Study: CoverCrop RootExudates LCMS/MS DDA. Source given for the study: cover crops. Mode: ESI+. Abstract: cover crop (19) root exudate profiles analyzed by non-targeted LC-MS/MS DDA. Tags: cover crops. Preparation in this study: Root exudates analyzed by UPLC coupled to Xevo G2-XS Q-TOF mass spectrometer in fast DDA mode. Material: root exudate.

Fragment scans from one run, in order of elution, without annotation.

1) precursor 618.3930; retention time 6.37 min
230.192 100
298.186 84
481.894 79
587.355 78
512.339 76
518.155 71
520.108 71
411.036 69
543.391 66
417.212 59

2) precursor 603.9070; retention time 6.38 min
207.068 100
172.145 82
209.088 68
284.229 64
363.258 55
569.282 55
428.332 49
396.250 47
207.116 45
466.114 44

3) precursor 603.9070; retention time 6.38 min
115.083 100
409.242 92
381.119 90
549.115 86
482.797 73
99.042 70
559.357 69
491.279 61
586.321 61
390.798 54

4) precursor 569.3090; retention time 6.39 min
552.270 100
488.294 87
289.156 82
282.260 77
370.236 62
322.141 61
496.195 57
152.061 54
463.316 49
521.038 48

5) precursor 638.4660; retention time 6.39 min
638.457 100
629.469 98
602.359 77
114.095 77
478.257 74
167.090 61
453.364 59
621.272 54
572.927 54
252.202 53

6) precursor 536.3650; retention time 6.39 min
536.372 100
114.097 77
436.327 71
351.269 52
151.039 50
208.145 50
196.180 49
496.245 46
312.243 41
444.853 39

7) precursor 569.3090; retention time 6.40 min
469.259 100
261.125 60
552.381 60
534.411 59
443.286 52
268.722 48
479.850 46
547.392 44
478.163 43
525.329 42

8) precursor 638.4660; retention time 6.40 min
629.479 100
638.461 82
535.304 60
366.752 55
629.990 52
438.306 50
629.959 49
509.419 46
547.448 41
566.449 40

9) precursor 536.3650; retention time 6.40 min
149.025 100
114.088 98
518.333 79
407.318 73
435.311 70
491.282 68
373.256 61
387.790 60
519.300 59
207.067 58

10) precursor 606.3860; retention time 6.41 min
324.250 100
323.244 96
434.319 85
483.305 85
506.416 74
298.034 70
370.087 70
252.132 63
296.160 62
507.838 61

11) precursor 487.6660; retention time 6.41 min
265.110 100
207.065 13
207.078 7
185.147 7
149.028 6
114.097 6
387.291 5
420.997 4
189.056 4

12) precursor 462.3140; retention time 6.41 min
114.093 100
297.219 52
324.255 47
104.046 46
279.219 44
379.309 36
207.184 34
284.230 32
426.334 29
100.112 29
